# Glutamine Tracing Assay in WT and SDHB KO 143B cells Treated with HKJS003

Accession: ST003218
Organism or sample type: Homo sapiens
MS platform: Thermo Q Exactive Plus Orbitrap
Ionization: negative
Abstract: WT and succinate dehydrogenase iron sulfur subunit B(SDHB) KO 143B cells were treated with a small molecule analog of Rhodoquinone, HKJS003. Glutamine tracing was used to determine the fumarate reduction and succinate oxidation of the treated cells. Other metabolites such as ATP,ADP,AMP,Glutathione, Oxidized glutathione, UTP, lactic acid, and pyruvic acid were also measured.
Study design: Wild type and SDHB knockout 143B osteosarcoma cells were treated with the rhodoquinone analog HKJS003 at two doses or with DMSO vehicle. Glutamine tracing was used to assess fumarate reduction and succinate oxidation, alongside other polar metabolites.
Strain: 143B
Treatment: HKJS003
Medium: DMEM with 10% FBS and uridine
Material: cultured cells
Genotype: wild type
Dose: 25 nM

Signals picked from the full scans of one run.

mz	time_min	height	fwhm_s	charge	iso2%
312.909	7.50	1.1e6	17	-	-
289.070	7.50	7.5e5	11	1	33
332.916	7.50	3.8e5	17	-	-
94.924	7.58	2.3e6	17	-	-
285.046	7.58	2.2e6	14	1	4
181.071	7.58	1.9e6	17	1	-
232.925	7.58	1.1e6	19	-	-
284.050	7.58	5.5e5	14	-	-
418.113	7.58	5.4e5	14	1	33
246.057	7.58	5.1e5	16	-	-
336.899	7.58	3.8e5	17	-	-
217.048	7.60	7.9e6	17	-	-
96.969	7.60	5.4e6	19	-	-
128.891	7.60	3.8e6	10	1	-
92.927	7.60	3.3e6	17	-	-
219.045	7.60	2.7e6	17	1	-
98.966	7.60	1.9e6	22	-	-
258.921	7.60	7.5e5	16	-	-
165.040	7.60	5.3e5	14	-	-
89.023	7.62	5.3e6	75	-	-
130.888	7.62	4.4e6	14	1	40
198.954	7.62	1.0e6	14	-	-
155.910	7.62	7.1e5	19	-	-
157.907	7.62	5.2e5	19	-	-
207.068	7.62	4.9e5	14	-	-
314.906	7.62	4.6e5	17	-	-
276.932	7.62	4.2e5	16	-	-
287.143	7.62	3.8e5	10	-	-
286.912	7.65	1.2e6	19	-	-
91.029	7.65	9.8e5	10	-	-
280.104	7.65	7.5e5	7	1	-
218.051	7.65	5.9e5	16	-	-
288.909	7.65	5.1e5	19	-	-
172.957	7.65	4.3e5	22	-	-
209.934	7.65	3.5e5	23	-	-
290.089	7.65	5.1e5	7	1	-
283.030	7.65	4.2e5	5	-	-
319.007	7.65	3.6e5	6	1	35
165.837	7.67	2.6e6	25	-	-
275.054	7.67	8.3e5	10	1	30
308.099	7.67	6.7e5	13	1	-
215.033	7.70	1.7e7	12	1	35
89.023	7.70	5.9e6	31	-	-
128.034	7.70	4.2e6	40	-	-
176.009	7.77	5.4e5	10	-	-
83.024	7.82	2.0e6	39	-	-
120.056	7.82	8.9e5	6	1	-
74.023	7.84	1.6e6	14	-	-
200.054	7.84	3.5e5	10	-	-
259.091	7.84	2.1e6	10	1	1
118.050	7.86	3.0e7	13	1	-
298.115	7.86	9.3e6	13	1	2
72.008	7.86	3.8e5	16	-	-
306.101	7.87	6.4e5	10	1	-
195.051	7.89	2.1e6	14	1	-
242.052	7.89	7.6e5	14	-	-
430.157	7.92	4.9e5	9	1	4
375.154	7.94	3.9e5	8	1	-
78.958	7.96	3.7e5	7	-	-
91.029	7.98	1.2e6	6	-	-
179.055	8.01	1.0e6	24	-	-
130.050	8.01	8.3e5	11	-	-
367.106	8.01	5.2e6	19	1	-
366.109	8.01	1.3e6	19	-	-
107.035	8.03	6.3e6	17	-	-
154.061	8.03	4.3e6	14	1	-
120.056	8.03	1.0e6	18	-	-
113.023	8.03	9.0e5	27	-	-
130.061	8.03	6.1e5	10	-	-
71.013	8.03	5.0e5	30	-	-
328.117	8.03	3.6e5	12	1	-
171.006	8.05	1.4e7	13	1	1
318.096	8.05	7.1e6	11	1	2
256.096	8.05	3.6e6	11	1	-
197.022	8.05	2.8e6	11	1	-
226.048	8.05	8.1e5	11	1	-
387.165	8.05	5.0e5	9	1	-
428.110	8.05	4.5e5	7	1	-
302.101	8.06	3.3e6	11	1	2
242.080	8.06	2.6e6	11	1	-
292.073	8.06	4.0e5	13	1	35
88.039	8.08	4.7e6	14	1	-
89.036	8.08	1.6e6	13	-	-
332.137	8.13	4.3e6	11	1	2
409.176	8.15	2.5e6	8	1	2
314.126	8.15	1.2e6	12	1	2
91.029	8.15	9.4e5	8	-	-
346.056	8.15	4.5e5	11	1	-
381.111	8.15	1.4e6	8	1	-
231.099	8.17	5.6e5	13	1	-
124.001	8.20	4.2e5	10	-	-
439.141	8.20	8.2e5	8	1	3
152.072	8.22	2.1e8	8	1	-
107.035	8.22	3.4e6	6	-	-
79.956	8.22	1.6e6	8	-	-
219.064	8.22	3.4e5	11	-	-
436.114	8.22	5.8e5	13	-	-
124.006	8.24	8.2e7	13	1	5
223.083	8.24	1.1e6	11	-	-
271.004	8.24	8.9e5	15	-	-
224.081	8.24	8.4e5	10	-	-
218.067	8.24	8.0e5	11	-	-
127.050	8.24	5.7e5	18	-	-
151.069	8.27	9.5e6	14	-	-
145.061	8.27	7.0e6	13	1	-
152.065	8.27	1.5e6	14	-	-
152.078	8.27	1.2e6	13	-	-
174.054	8.27	1.1e6	23	-	-
132.045	8.27	9.7e5	14	-	-
125.006	8.27	7.4e5	13	-	-
152.062	8.27	6.2e5	7	-	-
152.085	8.27	6.1e5	8	1	-
89.055	8.27	3.7e5	14	-	-
134.061	8.29	1.4e7	14	-	-
151.075	8.29	3.1e6	14	-	-
662.103	8.29	3.0e6	13	1	6
154.076	8.29	1.5e6	16	-	-
249.022	8.29	1.0e6	10	-	-
107.078	8.29	9.7e5	14	-	-
133.058	8.29	5.4e5	14	-	-
124.011	8.29	5.3e5	11	-	-
124.010	8.29	4.8e5	10	-	-
134.048	8.31	1.2e7	17	-	-
89.023	8.31	3.8e6	57	-	-
540.055	8.31	2.8e6	13	1	4
130.086	8.31	2.0e6	153	-	-
152.078	8.31	1.4e6	8	-	-
116.050	8.31	7.2e5	14	-	-
305.153	8.31	7.1e5	13	-	-
133.045	8.31	6.0e5	13	-	-
80.964	8.31	5.4e5	14	-	-
87.039	8.31	3.5e5	16	-	-
83.024	8.34	1.5e6	8	-	-
91.029	8.34	9.9e5	4	-	-
129.031	8.34	3.7e5	7	-	-
132.056	8.36	2.5e6	7	-	-
299.070	8.36	8.5e5	18	-	-
121.040	8.36	7.6e5	20	-	-
152.081	8.36	4.4e5	7	-	-
133.040	8.36	4.1e5	14	-	-
231.062	8.37	1.4e6	13	1	17
107.035	8.39	5.2e6	9	-	-
133.051	8.39	1.9e6	9	1	-
327.135	8.39	1.3e6	21	-	-
122.035	8.39	1.2e6	21	-	-
115.075	8.39	8.1e5	41	-	-
170.045	8.39	7.0e5	13	-	-
108.019	8.39	6.4e5	9	-	-
161.045	8.39	5.2e5	44	-	-
138.066	8.39	3.6e5	13	-	-
188.056	8.41	2.8e7	13	1	5
193.073	8.41	2.7e7	13	1	2
194.070	8.41	1.9e7	13	1	2
189.053	8.41	8.5e6	13	1	10
191.066	8.41	4.7e6	13	-	-
192.063	8.41	3.2e6	13	-	-
192.069	8.41	1.3e6	14	-	-
175.062	8.41	1.3e6	14	-	-
144.066	8.41	9.4e5	13	1	-
148.079	8.41	8.2e5	11	-	-
149.076	8.41	5.5e5	13	-	-
99.019	8.41	5.0e5	9	-	-
129.031	8.41	4.8e5	7	-	-
176.059	8.41	4.4e5	13	-	-
128.034	8.43	3.3e6	13	-	-
129.091	8.46	8.9e5	59	1	17
132.056	8.50	1.8e6	6	-	-
104.034	8.50	7.0e5	6	-	-
74.023	8.50	4.7e5	16	-	-
261.073	8.53	9.6e5	10	1	-
107.035	8.55	5.1e6	9	-	-
107.065	8.57	1.3e6	6	-	-
91.029	8.57	1.2e6	6	-	-
128.034	8.60	3.0e6	6	-	-
308.073	8.60	1.2e6	12	-	-
151.056	8.60	1.1e6	6	-	-
144.056	8.60	4.2e5	21	-	-
153.066	8.60	3.8e5	7	-	-
216.089	8.60	3.8e5	6	-	-
146.035	8.60	3.6e5	7	-	-
119.024	8.60	3.5e5	21	-	-
149.055	8.62	1.0e7	6	-	-
74.023	8.62	2.4e6	7	-	-
328.059	8.62	5.0e5	16	-	-
286.061	8.62	4.4e5	11	-	-
306.077	8.63	3.5e7	12	1	2
311.094	8.63	1.9e7	12	-	-
312.090	8.63	1.3e7	12	1	4
307.074	8.63	5.7e6	12	-	-
310.084	8.63	1.9e6	13	-	-
272.089	8.63	5.3e5	12	-	-
309.087	8.65	3.5e6	12	1	-
130.050	8.65	1.3e6	6	-	-
132.041	8.65	1.3e6	6	-	-
313.088	8.65	1.2e6	12	-	-
104.034	8.67	3.1e6	11	-	-
78.958	8.67	4.9e5	6	-	-
103.052	8.69	2.3e6	7	1	-
131.037	8.69	1.1e6	10	-	-
134.057	8.69	3.5e5	7	-	-
